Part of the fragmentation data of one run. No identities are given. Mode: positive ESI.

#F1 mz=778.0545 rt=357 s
**very strong** 756.548
**strong** 757.557 / 719.459 / 595.465 / 184.074
**medium** 758.554 / 757.521
**weak** 776.110 / 758.584 / 573.489 / 185.076 / 125.000

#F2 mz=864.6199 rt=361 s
**very strong** 806.566
**medium** 864.617 / 184.073

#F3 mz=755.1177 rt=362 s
**very strong** 184.074
**strong** 726.560
**medium** 727.562 / 708.530 / 706.543 / 706.514 / 705.581 / 704.582 / 704.563 / 703.580 / 703.557 / 667.501 / 667.464 / 542.504

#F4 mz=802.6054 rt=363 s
**very strong** 744.548
**medium** 782.564 / 743.463 / 184.073
**weak** 785.526 / 781.553 / 780.546 / 619.466 / 502.330 / 220.177 / 219.173

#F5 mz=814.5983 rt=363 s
**very strong** 756.550
**medium** 814.598 / 184.073

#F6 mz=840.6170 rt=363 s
**very strong** 782.565
**medium** 840.617 / 184.073

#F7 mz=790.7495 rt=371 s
**very strong** 732.550
**medium** 184.074
**weak** 782.564 / 756.551 / 404.387 / 369.350

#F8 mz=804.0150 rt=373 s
**very strong** 783.567 / 782.566
**strong** 184.073
**medium** 784.573
**weak** 745.551 / 745.471 / 621.484 / 185.076

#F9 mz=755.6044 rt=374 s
**very strong** 755.598
**strong** 184.073
**weak** 753.212 / 737.596 / 733.549 / 696.463 / 572.462 / 571.463 / 550.483 / 146.982

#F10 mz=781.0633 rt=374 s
**very strong** 184.073
**medium** 755.530 / 754.532 / 733.547 / 732.562 / 732.537
**weak** 778.503 / 755.554 / 734.555 / 721.455 / 717.601 / 646.498 / 645.483 / 86.100

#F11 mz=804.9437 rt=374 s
**very strong** 783.568
**strong** 784.573 / 782.564 / 621.485 / 184.073
**medium** 785.572 / 745.470
**weak** 801.961 / 746.462 / 622.497 / 599.494 / 186.078 / 185.074

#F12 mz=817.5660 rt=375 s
**very strong** 759.565
**strong** 809.582 / 808.574 / 184.073
**medium** 810.572 / 807.568 / 806.565
**weak** 811.578 / 784.558 / 783.581 / 782.580 / 769.471 / 758.572 / 645.498

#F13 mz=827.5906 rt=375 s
**very strong** 827.593
**medium** 782.567 / 184.073
**weak** 806.582 / 806.553 / 782.523 / 541.361 / 185.076

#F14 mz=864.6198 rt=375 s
**very strong** 806.565
**medium** 864.612 / 184.073

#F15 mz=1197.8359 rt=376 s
**very strong** 806.563 / 782.565
**strong** 807.571 / 783.566
**medium** 1197.828 / 808.580 / 184.073
**weak** 832.602 / 832.563 / 805.553 / 804.547 / 796.568 / 794.552 / 784.571

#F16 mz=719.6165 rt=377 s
**very strong** 184.073
**strong** 185.076
**medium** 186.077
**weak** 701.583

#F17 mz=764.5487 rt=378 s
**very strong** 623.499
**strong** 579.530
**weak** 184.072

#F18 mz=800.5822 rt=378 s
**very strong** 800.574
**medium** 782.564 / 184.073
**weak** 784.602 / 783.590 / 783.561 / 760.587 / 759.585 / 758.573 / 599.480 / 526.310 / 496.351 / 496.325 / 478.331

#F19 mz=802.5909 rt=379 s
**very strong** 802.587
**medium** 782.562 / 184.073
**weak** 758.578 / 758.557 / 674.437 / 579.551 / 527.334 / 524.364 / 502.329 / 220.175 / 219.172 / 124.998

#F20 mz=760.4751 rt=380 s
**very strong** 184.073
**strong** 185.076
**medium** 758.127 / 186.078
**weak** 125.000 / 86.098

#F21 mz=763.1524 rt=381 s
**very strong** 184.073
**strong** 186.078 / 185.076
**medium** 760.579 / 187.081
**weak** 763.150 / 760.616 / 760.121 / 759.590 / 188.083 / 127.003 / 125.001

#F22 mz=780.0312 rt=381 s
**very strong** 759.568 / 758.564
**strong** 760.571 / 184.073
**weak** 721.474 / 597.483 / 185.076

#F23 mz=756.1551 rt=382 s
**very strong** 184.073
**weak** 754.538 / 754.115 / 734.570 / 185.076 / 124.999

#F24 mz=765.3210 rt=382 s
**very strong** 624.503
**strong** 580.535
**medium** 623.498 / 579.532
**weak** 748.541 / 184.073

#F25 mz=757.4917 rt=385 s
**very strong** 184.073
**medium** 185.076
**weak** 740.521

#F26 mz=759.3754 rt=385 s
**very strong** 184.073
**strong** 185.076
**medium** 757.133
**weak** 497.341 / 496.337 / 184.961 / 125.000 / 86.098

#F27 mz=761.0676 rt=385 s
**very strong** 184.073
**medium** 186.078 / 185.077
**weak** 758.130 / 125.000

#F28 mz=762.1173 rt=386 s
**very strong** 184.073
**strong** 186.078 / 185.076
**weak** 759.566 / 758.566 / 747.570 / 187.081 / 125.000

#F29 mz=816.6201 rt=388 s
**very strong** 758.563
**medium** 816.608 / 184.073
**weak** 808.577

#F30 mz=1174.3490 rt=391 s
**very strong** 784.580
**strong** 806.562
**medium** 1174.350 / 808.582 / 785.586 / 782.564 / 780.547 / 758.561 / 746.564 / 184.072
**weak** 809.575 / 807.566 / 759.570 / 747.566

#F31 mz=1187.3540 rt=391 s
**very strong** 806.557 / 784.577
**strong** 808.579
**medium** 1187.351 / 809.585 / 807.565 / 785.583 / 782.561 / 759.569 / 758.563 / 184.073
**weak** 796.585 / 772.582 / 746.562

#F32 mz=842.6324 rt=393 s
**very strong** 784.582
**medium** 842.633 / 184.074

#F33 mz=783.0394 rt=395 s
**very strong** 184.073
**weak** 780.545 / 759.567 / 758.564 / 185.077 / 125.000

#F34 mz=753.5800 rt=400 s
**very strong** 753.581
**medium** 694.511 / 570.518
**weak** 742.580 / 734.571 / 731.593 / 718.574 / 612.537 / 548.535 / 184.075

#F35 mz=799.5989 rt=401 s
**very strong** 799.592
**medium** 797.584 / 796.578 / 785.584 / 784.581 / 772.582 / 184.073
**weak** 797.046 / 792.588 / 773.583 / 770.596 / 186.077 / 185.076 / 125.001

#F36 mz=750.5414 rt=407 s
**very strong** 750.538
**medium** 609.519 / 390.274 / 387.287 / 361.272
**weak** 732.528 / 510.294 / 484.280 / 464.314 / 364.259 / 292.298 / 279.268 / 266.285 / 203.179

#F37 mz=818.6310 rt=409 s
**very strong** 760.580
**medium** 184.073

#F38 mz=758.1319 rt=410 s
**very strong** 184.073
**weak** 185.075

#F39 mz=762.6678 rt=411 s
**very strong** 184.072
**strong** 185.075
**medium** 760.133 / 186.077
**weak** 125.000

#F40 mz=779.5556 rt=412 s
**very strong** 779.563
**medium** 761.583 / 760.586 / 184.073
**weak** 762.593 / 739.462 / 720.532 / 651.438 / 651.422 / 638.544 / 607.561 / 596.535 / 504.337 / 478.329

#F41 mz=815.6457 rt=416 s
**very strong** 786.597 / 184.073
**strong** 810.597
**medium** 186.078 / 185.076
**weak** 811.588 / 798.596 / 787.601 / 524.378 / 502.327 / 463.329 / 188.081 / 187.080 / 125.000

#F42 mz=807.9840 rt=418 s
**very strong** 787.600 / 786.597
**strong** 184.073
**medium** 788.602
**weak** 185.076

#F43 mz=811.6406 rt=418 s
**very strong** 184.073
**strong** 185.076
**medium** 808.993
**weak** 525.371 / 125.000 / 86.098

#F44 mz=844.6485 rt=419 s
**very strong** 786.595
**medium** 844.645 / 184.073

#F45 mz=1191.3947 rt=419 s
**very strong** 786.597
**strong** 810.596
**medium** 787.598
**weak** 1191.386 / 811.598 / 809.584 / 808.576 / 184.073

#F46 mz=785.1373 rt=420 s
**very strong** 184.073
**weak** 783.569 / 782.565 / 761.580 / 760.579 / 185.075 / 125.000

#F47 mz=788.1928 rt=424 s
**very strong** 184.073
**medium** 185.076
**weak** 786.069 / 785.074 / 186.077 / 125.000

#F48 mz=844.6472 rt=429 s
**very strong** 786.597
**medium** 844.647 / 184.073

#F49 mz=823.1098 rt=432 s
**very strong** 814.618 / 813.613 / 812.610 / 184.073
**strong** 815.620
**medium** 816.616
**weak** 811.599 / 810.594 / 810.561 / 809.600 / 808.564 / 786.609 / 186.080 / 185.077

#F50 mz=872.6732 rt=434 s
**very strong** 814.620
**strong** 872.661
**medium** 813.616
**weak** 184.073

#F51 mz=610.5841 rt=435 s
**very strong** 610.586
**medium** 575.489 / 59.063
**weak** 593.509 / 552.534 / 534.523 / 339.270 / 338.275 / 337.276 / 313.267 / 312.257 / 311.300 / 311.265 / 264.269

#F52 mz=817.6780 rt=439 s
**very strong** 817.674 / 759.634
**medium** 184.073
**weak** 758.516

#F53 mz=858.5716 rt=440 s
**very strong** 800.612
**medium** 184.073
**weak** 799.521 / 675.532

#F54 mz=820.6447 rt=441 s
**very strong** 762.597
**strong** 184.073

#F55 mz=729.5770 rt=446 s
**very strong** 338.276 / 337.273
**strong** 588.539 / 393.294 / 392.290
**weak** 711.544 / 587.535 / 461.281 / 460.280 / 340.292 / 339.288 / 308.302 / 307.297 / 294.314

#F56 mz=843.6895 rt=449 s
**very strong** 785.648
**medium** 843.696 / 184.073

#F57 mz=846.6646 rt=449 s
**very strong** 788.611
**medium** 846.661 / 184.073

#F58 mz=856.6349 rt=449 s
**very strong** 856.639
**medium** 798.629 / 184.073
**weak** 853.893 / 797.613

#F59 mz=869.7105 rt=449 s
**very strong** 811.661
**medium** 869.710 / 184.073
**weak** 811.596

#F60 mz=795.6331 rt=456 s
**very strong** 795.628
**medium** 736.555 / 612.565
**weak** 793.063 / 184.073

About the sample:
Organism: Homo sapiens
Clinical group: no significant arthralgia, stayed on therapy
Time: 3 months
Material: serum
Method: positive mode
Treatment: aromatase inhibitor therapy
Project: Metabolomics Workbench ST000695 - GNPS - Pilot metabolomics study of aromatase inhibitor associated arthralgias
